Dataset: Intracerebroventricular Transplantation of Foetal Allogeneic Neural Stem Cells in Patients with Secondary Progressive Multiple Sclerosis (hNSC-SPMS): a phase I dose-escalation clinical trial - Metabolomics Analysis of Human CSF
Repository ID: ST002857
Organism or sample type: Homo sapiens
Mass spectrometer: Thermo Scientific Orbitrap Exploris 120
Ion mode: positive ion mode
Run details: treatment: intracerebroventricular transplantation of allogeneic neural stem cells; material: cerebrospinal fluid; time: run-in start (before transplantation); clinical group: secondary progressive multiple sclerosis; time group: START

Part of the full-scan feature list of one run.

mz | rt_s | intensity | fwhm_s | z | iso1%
172.0056 | 230 | 6.8e5 | 4 | - | -
188.0004 | 230 | 5.8e5 | 4 | - | -
119.0295 | 230 | 5.7e5 | 4 | - | -
203.0218 | 230 | 5.2e5 | 3 | - | -
157.9739 | 230 | 4.2e5 | 3 | - | -
183.9823 | 230 | 3.9e5 | 4 | - | -
153.9485 | 230 | 3.9e5 | 1 | - | -
434.8076 | 230 | 3.8e5 | 3 | - | -
407.8197 | 230 | 3.6e5 | 3 | - | -
184.9894 | 230 | 3.1e5 | 2 | - | -
77.0012 | 230 | 3.1e5 | 2 | - | -
239.2370 | 230 | 2.8e5 | 3 | - | -
169.0059 | 230 | 2.4e5 | 3 | - | -
484.2679 | 230 | 2.0e5 | 2 | - | -
104.0086 | 230 | 1.8e5 | 3 | - | -
199.9489 | 230 | 1.8e5 | 2 | - | -
303.9041 | 230 | 1.7e5 | 3 | - | -
168.9761 | 230 | 1.7e5 | 2 | - | -
78.5001 | 230 | 1.5e5 | 5 | - | -
249.5929 | 230 | 1.4e5 | 3 | - | -
224.9918 | 230 | 1.3e5 | 5 | - | -
72.9372 | 230 | 1.3e5 | 2 | - | -
169.9603 | 230 | 1.2e5 | 2 | - | -
114.9643 | 230 | 6.9e5 | 5 | - | -
131.0350 | 230 | 6.5e5 | 2 | - | -
105.0164 | 230 | 6.3e5 | 3 | - | -
119.5230 | 230 | 4.3e5 | 6 | - | -
172.9775 | 230 | 3.5e5 | 3 | - | -
119.5139 | 230 | 3.4e5 | 4 | - | -
122.9640 | 230 | 3.1e5 | 5 | - | -
191.0011 | 230 | 2.9e5 | 1 | - | -
96.5149 | 230 | 2.9e5 | 3 | - | -
117.0245 | 230 | 2.6e5 | 3 | - | -
247.4678 | 230 | 2.6e5 | 4 | - | -
128.9509 | 230 | 2.6e5 | 4 | - | -
96.9609 | 230 | 2.3e5 | 3 | - | -
303.2532 | 230 | 1.8e5 | 2 | - | -
133.0314 | 230 | 1.7e5 | 3 | - | -
206.0154 | 230 | 1.6e5 | 2 | - | -
162.9844 | 230 | 1.4e5 | 5 | - | -
178.9907 | 230 | 7.5e5 | 6 | - | -
105.5201 | 230 | 7.0e5 | 3 | - | -
296.0380 | 230 | 6.2e5 | 4 | - | -
107.0199 | 230 | 4.6e5 | 2 | - | -
161.4944 | 230 | 4.2e5 | 2 | - | -
129.9790 | 230 | 2.6e5 | 5 | - | -
297.0367 | 230 | 2.5e5 | 4 | - | -
127.9723 | 230 | 2.5e5 | 3 | - | -
249.9390 | 230 | 2.4e5 | 4 | - | -
297.8800 | 230 | 2.2e5 | 3 | - | -
259.5288 | 230 | 2.0e5 | 3 | - | -
227.9436 | 230 | 1.8e5 | 4 | - | -
119.5174 | 230 | 1.8e5 | 2 | - | -
133.9747 | 230 | 1.5e5 | 4 | - | -
108.0151 | 230 | 3.4e5 | 4 | - | -
107.5175 | 230 | 2.5e5 | 4 | - | -
67.9959 | 230 | 2.4e5 | 3 | - | -
456.1682 | 230 | 1.7e5 | 4 | - | -
117.0258 | 230 | 1.6e5 | 2 | - | -
197.0007 | 230 | 1.2e5 | 2 | - | -
595.1376 | 230 | 1.2e5 | 14 | - | -
108.0231 | 231 | 5.9e5 | 6 | - | -
125.5296 | 231 | 5.0e5 | 4 | - | -
181.9960 | 231 | 4.7e5 | 4 | - | -
139.0410 | 231 | 4.4e5 | 3 | - | -
137.0375 | 231 | 3.6e5 | 4 | - | -
89.0109 | 231 | 3.6e5 | 1 | - | -
89.0027 | 231 | 2.4e5 | 3 | - | -
115.5271 | 231 | 1.5e5 | 4 | - | -
611.1688 | 231 | 1.3e5 | 11 | - | -
150.9882 | 231 | 1.1e5 | 4 | - | -
224.9885 | 231 | 2.6e5 | 5 | - | -
556.1727 | 231 | 2.2e5 | 43 | - | -
117.0279 | 231 | 1.9e5 | 2 | - | -
140.9812 | 231 | 1.8e5 | 3 | - | -
113.0295 | 231 | 1.8e5 | 2 | - | -
238.4625 | 231 | 1.3e5 | 4 | - | -
201.9910 | 231 | 3.3e5 | 4 | - | -
251.9347 | 231 | 2.2e5 | 5 | - | -
193.5040 | 231 | 1.5e5 | 6 | - | -
341.9236 | 231 | 1.1e5 | 2 | - | -
369.3518 | 231 | 8.3e4 | 2 | - | -
138.4800 | 231 | 4.3e5 | 4 | - | -
259.0286 | 231 | 3.0e5 | 6 | - | -
96.0110 | 231 | 2.5e5 | 4 | - | -
119.5155 | 231 | 2.4e5 | 4 | - | -
170.4880 | 231 | 1.6e5 | 4 | - | -
331.9153 | 231 | 1.2e5 | 2 | - | -
555.1764 | 232 | 3.0e5 | 41 | - | -
87.5097 | 232 | 1.5e5 | 3 | - | -
669.1753 | 232 | 1.3e5 | 3 | - | -
103.9556 | 232 | 1.2e5 | 8 | - | -
202.5093 | 232 | 1.1e5 | 2 | - | -
165.0415 | 232 | 9.2e4 | 1 | - | -
165.9829 | 232 | 2.9e5 | 6 | - | -
115.5221 | 232 | 1.5e5 | 4 | - | -
141.9950 | 232 | 1.3e5 | 3 | - | -
536.1662 | 232 | 1.1e5 | 8 | - | -
150.0142 | 232 | 3.2e5 | 12 | - | -
125.9643 | 232 | 2.6e5 | 7 | - | -
668.1777 | 232 | 1.8e5 | 12 | - | -
165.9941 | 232 | 1.6e5 | 5 | - | -
594.1583 | 233 | 2.9e5 | 19 | 1 | 62
193.9891 | 233 | 2.7e5 | 5 | - | -
411.0938 | 233 | 9.0e4 | 2 | - | -
98.0142 | 233 | 5.4e5 | 2 | - | -
173.0301 | 233 | 4.6e5 | 13 | - | -
836.0444 | 233 | 3.3e5 | 3 | - | -
448.1167 | 233 | 1.2e5 | 32 | - | -
575.1056 | 233 | 1.6e5 | 14 | - | -
503.1079 | 233 | 1.1e5 | 3 | - | -
891.7128 | 233 | 3.7e5 | 1 | - | -
190.0714 | 233 | 1.2e5 | 26 | - | -
318.8867 | 234 | 3.6e5 | 4 | - | -
890.5135 | 234 | 2.8e5 | 4 | - | -
213.9829 | 234 | 1.4e5 | 6 | - | -
277.8601 | 234 | 1.3e5 | 3 | - | -
320.8836 | 234 | 1.3e5 | 3 | - | -
174.9567 | 234 | 1.2e5 | 3 | - | -
299.0793 | 234 | 8.1e4 | 2 | - | -
891.5795 | 234 | 4.2e5 | 1 | - | -
786.8654 | 234 | 2.6e5 | 2 | - | -
955.1921 | 234 | 2.4e5 | 4 | - | -
890.4460 | 234 | 1.6e5 | 2 | - | -
834.7933 | 234 | 1.4e5 | 2 | - | -
702.2140 | 234 | 1.3e5 | 13 | - | -
301.0538 | 234 | 8.1e4 | 2 | - | -
174.9534 | 234 | 5.0e5 | 4 | - | -
836.1048 | 234 | 2.5e5 | 5 | - | -
890.3134 | 234 | 2.4e5 | 4 | - | -
955.2640 | 234 | 2.3e5 | 4 | - | -
955.0489 | 234 | 2.2e5 | 3 | - | -
835.8575 | 234 | 2.2e5 | 6 | - | -
891.9795 | 234 | 1.5e5 | 3 | - | -
132.0037 | 234 | 2.9e5 | 9 | - | -
891.3803 | 234 | 2.7e5 | 2 | - | -
786.7479 | 234 | 2.3e5 | 4 | - | -
890.6472 | 234 | 1.3e5 | 4 | - | -
170.9610 | 234 | 9.4e4 | 3 | - | -
282.9104 | 235 | 2.9e5 | 7 | - | -
891.7806 | 235 | 2.8e5 | 3 | - | -
834.8559 | 235 | 2.3e5 | 3 | - | -
131.9299 | 235 | 2.0e5 | 3 | - | -
955.1191 | 235 | 2.8e5 | 2 | - | -
953.9782 | 235 | 1.8e5 | 2 | 1 | 87
834.9188 | 235 | 2.7e5 | 3 | - | -
954.1210 | 235 | 2.6e5 | 4 | - | -
954.0497 | 235 | 2.3e5 | 3 | - | -
91.0277 | 235 | 1.0e5 | 6 | - | -
108.5177 | 235 | 9.4e4 | 2 | - | -
954.1935 | 235 | 3.0e5 | 1 | - | -
835.9804 | 235 | 2.4e5 | 3 | - | -
891.6470 | 235 | 2.3e5 | 6 | - | -
955.4769 | 235 | 2.2e5 | 2 | - | -
891.5132 | 235 | 2.1e5 | 5 | - | -
241.8839 | 235 | 1.1e5 | 4 | - | -
649.1246 | 235 | 8.6e4 | 7 | - | -
119.0295 | 236 | 1.7e5 | 2 | - | -
743.0406 | 236 | 1.4e5 | 2 | - | -
786.9820 | 236 | 1.3e5 | 3 | - | -
786.9250 | 236 | 1.2e5 | 2 | - | -
300.0552 | 236 | 1.1e5 | 7 | - | -
503.1079 | 236 | 7.9e4 | 5 | - | -
835.0447 | 236 | 1.6e5 | 2 | - | -
110.0089 | 236 | 1.2e5 | 5 | - | -
94.5469 | 236 | 9.4e4 | 8 | - | -
890.5791 | 237 | 2.4e5 | 3 | - | -
140.0683 | 237 | 2.0e5 | 18 | - | -
836.2880 | 237 | 1.3e5 | 2 | - | -
94.0033 | 237 | 1.1e5 | 3 | - | -
785.9846 | 237 | 1.2e5 | 2 | - | -
557.1735 | 237 | 7.7e4 | 15 | - | -
835.9176 | 237 | 2.3e5 | 4 | - | -
891.8467 | 237 | 1.5e5 | 4 | - | -
834.9809 | 237 | 1.0e5 | 5 | - | -
836.2314 | 237 | 9.5e4 | 2 | - | -
535.1705 | 237 | 8.5e4 | 11 | - | -
890.3794 | 237 | 2.1e5 | 5 | 1 | 68
955.4049 | 237 | 9.3e4 | 1 | - | -
91.0087 | 237 | 8.6e4 | 4 | - | -
196.9936 | 237 | 7.8e4 | 3 | - | -
539.1466 | 237 | 7.2e4 | 16 | - | -
741.1960 | 237 | 7.1e4 | 11 | - | -
537.1665 | 237 | 5.6e4 | 8 | - | -
101.0116 | 238 | 9.9e4 | 5 | - | -
890.4463 | 238 | 9.6e4 | 5 | - | -
953.9778 | 238 | 1.0e5 | 3 | - | -
707.1697 | 238 | 7.3e4 | 6 | - | -
333.0474 | 238 | 5.7e4 | 9 | - | -
119.5142 | 238 | 7.5e4 | 7 | - | -
131.0225 | 238 | 6.9e4 | 4 | - | -
891.3124 | 238 | 9.8e4 | 4 | - | -
78.9990 | 238 | 7.4e4 | 5 | - | -
199.0294 | 239 | 1.2e5 | 16 | - | -
93.0042 | 239 | 1.8e5 | 11 | - | -
786.8060 | 239 | 1.3e5 | 6 | - | -
835.7909 | 239 | 1.1e5 | 2 | - | -
133.9747 | 239 | 7.9e4 | 8 | - | -
786.6300 | 239 | 7.7e4 | 1 | - | -
785.6310 | 239 | 7.4e4 | 1 | - | -
